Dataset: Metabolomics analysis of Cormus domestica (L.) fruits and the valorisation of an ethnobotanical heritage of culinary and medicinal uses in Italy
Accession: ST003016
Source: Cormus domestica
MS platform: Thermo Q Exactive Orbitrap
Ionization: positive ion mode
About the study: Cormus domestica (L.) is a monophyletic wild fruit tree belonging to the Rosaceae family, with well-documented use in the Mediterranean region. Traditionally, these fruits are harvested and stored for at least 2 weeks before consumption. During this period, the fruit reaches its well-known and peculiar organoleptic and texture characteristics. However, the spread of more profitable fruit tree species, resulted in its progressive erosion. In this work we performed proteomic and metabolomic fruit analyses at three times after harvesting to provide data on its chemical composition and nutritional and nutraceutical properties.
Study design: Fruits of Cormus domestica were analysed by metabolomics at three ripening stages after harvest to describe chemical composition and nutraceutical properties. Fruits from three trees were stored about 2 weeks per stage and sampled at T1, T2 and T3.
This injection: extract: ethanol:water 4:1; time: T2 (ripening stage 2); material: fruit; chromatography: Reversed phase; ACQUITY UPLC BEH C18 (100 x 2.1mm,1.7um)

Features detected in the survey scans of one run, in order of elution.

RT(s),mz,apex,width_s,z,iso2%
284,300.180,2.2e6,3,1,-
284,272.149,1.6e6,3,-,-
284,509.174,1.4e6,3,1,-
284,255.122,1.1e6,3,-,-
284,287.149,3.0e6,3,1,-
284,221.115,1.3e6,5,-,-
285,285.131,1.5e6,3,-,-
285,263.089,1.5e6,3,-,-
285,213.110,1.5e6,3,-,-
285,127.112,1.5e6,4,-,-
285,253.141,1.2e6,3,-,-
285,329.157,5.5e6,3,1,-
285,411.199,3.0e6,3,1,-
285,389.217,1.9e6,3,1,-
286,115.039,2.8e6,5,-,-
286,237.109,1.5e6,10,-,-
286,173.154,1.1e7,2,1,-
286,183.092,9.5e6,3,1,-
286,373.183,9.4e6,3,1,-
286,191.164,7.3e6,3,1,-
286,155.143,3.0e6,3,1,-
286,137.132,1.9e6,3,-,-
286,391.173,1.2e6,3,-,-
287,353.157,3.2e6,4,1,-
287,229.104,1.5e6,3,-,-
288,235.094,1.7e6,3,-,-
288,115.039,2.9e6,1,-,-
288,259.071,1.3e6,5,-,-
289,143.034,2.5e6,24,-,-
289,288.180,1.6e6,4,1,-
289,260.149,1.2e6,3,-,-
289,265.105,2.2e6,4,1,-
289,181.083,1.7e6,17,-,-
289,283.115,1.1e7,3,1,-
289,209.078,6.8e6,3,1,-
289,191.068,3.9e6,3,1,-
289,452.359,1.4e6,3,1,-
289,413.178,1.3e6,3,-,-
290,306.191,4.3e6,3,1,-
290,269.136,3.8e6,3,1,-
290,278.160,3.1e6,3,1,-
290,109.065,2.6e6,4,-,-
290,183.102,1.9e6,3,-,-
290,299.089,1.3e6,3,-,-
290,297.167,1.3e6,9,-,-
290,204.123,1.1e6,3,-,-
290,505.225,2.2e6,3,1,-
290,277.105,2.1e6,3,1,-
290,272.149,1.2e6,3,-,-
290,300.180,1.8e6,3,1,-
291,345.115,1.8e6,3,-,-
291,340.160,1.2e6,3,-,-
292,252.086,1.2e6,3,-,-
292,187.096,1.2e6,5,-,-
292,183.099,3.9e6,3,1,-
292,227.089,3.8e6,3,1,-
292,230.175,2.2e6,3,1,-
292,205.107,1.2e6,3,-,-
292,207.099,5.0e6,3,1,-
292,244.154,3.0e6,3,1,-
292,115.039,2.7e6,3,-,-
292,417.209,2.4e6,7,1,-
292,125.096,2.3e6,3,-,-
292,279.120,2.1e6,3,1,-
292,302.196,1.3e6,3,-,-
292,97.065,1.1e6,5,-,-
293,221.078,6.4e6,3,1,-
293,211.131,6.1e6,3,1,-
293,139.075,4.5e6,4,1,-
293,153.127,3.3e6,3,1,-
293,167.107,3.2e6,4,1,-
293,111.080,3.2e6,3,1,-
293,135.117,2.4e6,3,1,-
293,297.131,1.8e6,10,1,-
293,147.117,1.1e6,3,-,-
293,274.201,6.6e6,3,1,-
293,246.170,3.0e6,3,1,-
293,229.143,1.3e6,3,-,-
293,171.138,1.2e6,10,-,-
293,285.131,2.7e6,4,1,-
293,229.086,1.2e6,4,-,-
294,373.183,6.8e6,3,1,-
294,223.094,2.7e6,4,1,-
294,217.107,1.2e6,6,-,-
294,249.110,2.5e6,6,1,-
294,116.107,1.5e6,4,-,-
294,203.049,1.1e6,9,-,-
295,239.089,1.8e6,12,1,-
295,253.104,1.6e6,8,-,-
295,211.093,1.6e6,3,-,-
295,199.130,1.2e6,3,-,-
295,115.039,2.6e6,1,-,-
295,283.151,1.1e6,3,-,-
296,253.141,2.3e6,3,1,-
296,246.133,2.2e6,3,-,-
296,251.089,4.7e6,3,1,-
296,437.235,3.5e6,2,1,-
296,432.280,3.3e6,2,1,-
296,229.107,1.9e6,3,-,-
296,209.153,1.4e6,3,-,-
296,292.231,2.1e6,2,2,-
296,451.215,1.7e6,3,-,-
296,583.454,1.3e6,2,1,-
296,303.222,1.2e6,2,2,-
297,491.210,9.0e6,3,1,5
297,465.194,1.6e6,3,1,-
297,460.238,1.6e6,3,-,-
297,446.259,1.3e6,3,1,-
297,109.101,4.2e6,4,1,-
297,469.228,3.3e6,3,1,-
297,127.112,2.2e6,4,-,-
297,227.089,2.2e6,3,-,-
297,311.194,1.6e6,3,-,-
297,187.096,1.1e6,4,-,-
298,114.091,5.8e6,3,1,-
298,411.162,2.5e6,3,1,-
298,260.233,2.3e6,3,1,-
298,257.172,2.2e6,8,-,-
298,451.325,2.0e6,2,1,-
298,353.157,1.3e6,3,-,-
299,251.125,3.7e6,3,1,-
299,197.117,2.6e6,3,1,-
299,211.133,2.2e6,3,1,-
299,274.201,1.6e6,3,-,-
299,479.320,1.1e6,2,1,-
299,294.191,5.1e6,3,1,-
299,287.089,1.3e6,3,-,-
299,231.159,1.1e6,3,-,-
299,266.160,1.1e6,3,-,-
300,170.117,4.5e6,3,1,-
300,188.128,3.0e6,3,-,-
300,277.105,2.1e6,3,-,-
300,181.122,1.1e6,4,-,-
300,210.110,5.8e6,3,1,-
300,115.039,3.3e6,7,-,-
300,415.194,2.7e6,3,1,-
300,255.123,1.8e6,4,1,-
300,593.220,2.2e6,3,1,-
300,191.164,1.3e6,4,-,-
300,353.217,1.3e6,4,-,-
300,467.143,1.2e6,3,-,-
300,400.218,6.5e6,3,1,-
300,375.199,5.8e6,3,1,-
300,302.196,3.6e6,5,1,-
300,215.055,1.7e6,3,-,-
300,209.078,1.6e6,3,-,-
300,299.183,1.3e6,3,-,-
301,163.039,4.0e6,3,1,-
301,274.165,3.7e6,8,1,-
301,597.142,3.7e6,3,1,-
301,131.034,2.8e6,3,-,-
301,195.065,2.3e6,3,-,-
301,592.187,1.6e6,3,1,-
301,203.048,1.4e6,2,-,-
301,279.120,5.9e6,4,1,-
302,313.079,5.9e6,3,1,-
302,247.130,1.6e6,3,-,-
302,257.138,1.4e6,4,-,-
302,207.138,3.9e6,5,1,-
302,288.180,1.2e6,6,-,-
302,273.076,2.3e6,3,1,-
302,457.110,1.8e6,6,1,-
302,213.146,1.3e6,3,-,-
302,153.034,1.2e6,191,-,-
302,155.143,1.2e6,5,-,-
303,313.162,5.5e6,3,1,-
303,169.122,6.4e6,3,1,-
303,133.101,3.4e6,3,1,-
303,387.141,3.0e6,3,1,-
303,194.070,1.2e6,3,-,-
303,366.212,9.6e6,3,1,-
303,151.112,5.1e6,3,1,-
303,394.243,1.8e6,3,1,-
303,719.346,1.2e6,2,1,-
304,563.210,7.6e6,5,1,6
304,331.154,1.9e6,3,1,-
304,558.254,1.3e6,3,1,-
304,308.207,1.1e6,3,-,-
304,285.131,4.3e6,3,1,-
304,251.125,3.6e6,3,1,-
304,211.133,1.8e6,3,-,-
304,274.201,1.8e6,3,-,-
304,309.131,1.8e6,3,-,-
305,123.044,1.1e6,4,-,-
305,435.128,2.7e6,4,1,-
306,434.202,1.1e7,3,1,4
306,115.039,2.8e6,4,-,-
306,455.131,2.0e6,3,1,-
306,237.116,1.7e6,9,-,-
306,264.144,4.6e6,9,1,-
306,299.183,3.2e6,3,1,-
306,183.101,2.8e6,7,1,-
306,593.220,1.9e6,3,1,-
306,237.110,1.8e6,3,-,-
306,257.042,1.2e6,9,-,-
307,357.152,1.6e6,5,-,-
307,219.101,2.1e6,4,1,-
307,265.104,1.9e6,5,1,-
307,213.146,4.6e6,3,1,-
307,173.153,3.4e6,3,1,-
307,331.173,2.3e6,4,1,-
307,355.173,1.5e6,6,1,-
307,155.143,1.3e6,3,-,-
308,341.157,3.8e6,5,1,-
308,279.120,2.4e6,3,1,-
308,290.196,1.9e6,3,-,-
308,146.060,1.7e6,3,-,-
308,302.196,1.2e6,3,-,-
308,274.165,1.2e6,3,-,-
308,278.211,3.8e6,3,1,-
308,283.151,3.8e6,3,1,-
308,225.110,1.3e6,6,-,-
309,405.173,3.6e6,3,1,-
309,115.039,2.7e6,7,-,-
309,143.034,2.4e6,11,-,-
309,379.100,1.6e6,3,1,-
309,155.106,1.5e6,25,-,-
309,400.217,1.4e6,3,-,-
309,197.117,3.5e6,4,1,-
309,218.139,2.7e6,3,1,-
309,137.096,1.6e6,5,-,-
309,374.144,1.3e6,3,-,-
309,223.094,7.2e6,3,1,-
309,246.170,1.4e6,3,-,-
310,481.262,2.5e6,2,1,-
310,476.306,2.4e6,2,1,-
310,239.089,1.9e6,3,-,-
310,415.194,1.6e6,3,1,-
310,215.128,1.4e6,3,-,-
310,201.112,1.3e6,3,-,-
310,294.191,5.5e6,3,1,-
310,266.160,1.3e6,3,-,-
311,273.076,3.1e6,3,1,-
311,457.110,2.5e6,3,1,-
311,345.152,2.3e6,4,1,-
311,509.220,1.8e6,3,1,-
311,504.265,1.1e6,3,-,-
311,299.183,2.7e6,3,1,-
311,309.131,1.7e6,5,-,-
311,495.242,1.4e6,4,1,-
311,162.991,1.4e6,217,-,-
312,419.225,3.6e6,3,1,-
312,517.225,6.1e6,3,1,5
312,153.127,2.8e6,4,1,-
312,512.270,2.6e6,3,1,-
312,297.131,1.7e6,4,-,-
313,411.199,3.3e6,4,1,-
313,579.171,2.6e6,3,1,-
313,389.217,2.4e6,3,1,-
313,331.173,1.8e6,3,-,-
313,227.128,3.7e6,3,1,-
313,209.153,3.3e6,4,1,-
313,364.196,7.4e6,3,1,-
313,575.210,2.3e6,2,1,-
313,715.315,2.2e6,2,1,-
313,139.112,1.8e6,4,-,-
313,520.347,1.3e6,2,-,-
313,149.096,1.2e6,4,-,-
313,385.126,1.2e6,3,-,-
314,249.112,4.7e6,3,1,-
314,121.101,4.0e6,3,1,-
314,211.130,3.2e6,6,1,-
314,171.138,2.6e6,5,1,-
314,202.144,1.1e6,3,-,-
314,131.034,1.5e6,3,-,-
314,435.090,1.9e6,3,1,-
315,115.039,2.7e6,12,-,-
315,213.109,2.7e6,3,1,-
315,461.199,2.3e6,3,1,-
315,357.152,1.8e6,4,1,-
315,352.233,1.3e6,3,-,-
315,127.112,5.7e6,3,1,-
315,324.202,2.4e6,3,1,-
315,262.165,2.2e6,5,-,-
315,505.204,2.1e6,2,1,-
315,307.175,1.7e6,3,1,-
315,172.133,1.2e6,12,-,-
315,391.127,1.2e6,3,-,-
315,83.085,1.1e6,3,-,-
316,267.120,7.0e6,6,1,-
316,290.196,6.3e6,4,1,-
316,345.131,1.3e6,3,-,-
316,419.225,3.1e6,3,1,-
316,285.131,3.4e6,3,1,-
317,253.104,1.6e6,3,-,-
318,197.117,8.6e6,3,1,-
318,219.099,5.2e6,3,1,-
318,242.175,1.9e6,3,1,-
318,181.083,3.5e6,3,1,-
318,523.346,1.8e6,3,1,-
318,491.320,1.1e6,3,-,-
318,159.101,1.2e6,3,-,-
319,313.162,7.3e6,3,1,-
319,473.178,3.8e6,2,1,-
319,265.104,1.5e6,3,-,-
319,225.112,1.3e6,3,-,-
320,430.134,8.9e6,3,1,3
320,215.055,7.7e6,3,1,-
320,195.065,4.2e6,3,1,-
320,233.065,3.9e6,3,1,-
320,299.183,2.0e6,3,-,-
320,331.136,1.7e6,3,-,-
320,375.199,1.6e6,3,-,-
320,251.055,3.6e6,3,1,-
320,371.167,2.3e6,3,1,-
320,413.178,1.9e6,3,1,-
320,141.054,1.8e6,228,-,-
320,411.092,1.6e6,3,1,-
320,847.190,1.1e6,2,1,-
320,433.074,2.4e6,3,1,-
320,359.764,1.7e6,2,2,-
321,413.108,2.2e6,3,-,-
321,348.773,2.2e6,3,2,-
321,428.119,2.0e6,3,1,-
321,369.152,7.5e6,3,1,-
321,143.034,2.4e6,10,-,-
322,231.113,9.2e6,5,1,-
322,196.003,2.8e6,178,-,-
322,364.196,1.5e6,3,1,-
322,491.299,1.3e6,3,1,-
322,498.401,7.5e6,3,1,4
322,470.370,3.4e6,3,1,-
322,520.333,2.3e6,2,1,-
322,525.288,1.8e6,3,1,-
322,213.146,1.6e6,9,-,-
322,239.089,1.4e6,3,-,-
322,232.154,2.5e6,3,-,-
322,181.122,1.4e6,12,-,-
323,237.110,7.8e6,3,1,-
323,260.185,1.8e6,4,1,-
323,553.246,1.3e6,2,1,-
323,197.078,1.8e6,3,-,-
323,503.209,2.5e6,3,1,-
323,357.152,1.7e6,3,1,-
323,337.162,1.3e6,4,-,-
323,195.062,1.2e6,3,-,-
324,287.146,1.2e6,5,-,-
324,347.167,5.9e6,3,1,-
324,343.136,4.1e6,3,1,-
324,461.144,3.0e6,3,1,-
324,285.131,2.7e6,3,1,-
324,373.183,2.6e6,3,1,-
324,267.120,2.1e6,3,1,-
324,141.091,2.0e6,23,-,-
324,417.173,1.9e6,3,1,-
324,338.181,1.7e6,3,-,-
324,221.114,1.4e6,5,-,-
324,290.196,1.4e6,3,-,-
325,311.146,2.0e6,3,1,-
325,449.178,1.2e6,3,1,-
325,391.100,1.1e6,3,-,-
326,341.157,2.7e6,3,1,-
326,134.996,5.0e6,105,-,-
326,584.438,3.4e6,3,1,-
326,292.723,2.8e6,3,2,-
326,377.217,3.8e6,3,1,-
326,331.172,2.7e6,3,1,-
326,215.164,2.4e6,3,1,-
326,281.099,1.6e6,3,-,-
327,197.153,1.7e6,3,-,-
327,352.233,1.6e6,3,1,-
328,251.125,9.6e6,4,1,-
328,329.157,8.4e6,4,1,-
328,209.115,7.0e6,4,1,-
328,453.173,3.9e6,3,1,-
328,274.201,3.6e6,3,1,-
328,246.170,3.2e6,4,1,-
328,187.133,3.0e6,3,1,-
328,229.143,2.4e6,4,1,-
328,211.133,1.4e6,5,-,-
328,193.122,1.3e6,5,-,-
328,448.217,2.2e6,3,1,-
328,257.172,1.4e6,3,-,-
329,369.152,4.7e6,3,1,-
329,517.225,4.3e6,3,1,-
329,411.199,1.5e6,6,-,-
329,495.243,1.3e6,3,1,-
329,327.141,1.2e6,12,-,-
329,512.270,1.1e6,3,1,-
329,153.127,2.3e6,4,-,-
329,443.225,1.8e6,6,1,-
329,272.542,1.8e6,4,-,-
329,171.138,1.3e6,4,-,-
330,484.076,1.6e6,3,2,-
330,951.179,5.0e6,3,1,16
330,269.136,1.6e6,6,-,-
330,482.259,1.3e6,3,-,-
330,339.141,1.2e6,5,-,-
331,487.215,8.8e6,3,1,4
331,268.041,2.8e6,4,2,-
331,301.034,2.6e6,4,1,-
331,389.178,4.0e6,3,1,-
331,205.143,3.0e6,3,1,-
331,141.127,1.1e6,3,-,-
331,115.039,2.6e6,18,-,-
331,260.186,4.4e6,3,1,-
331,289.164,2.8e6,3,1,-
331,232.154,2.0e6,3,-,-
331,97.065,1.4e6,4,-,-
331,167.107,1.3e6,4,-,-
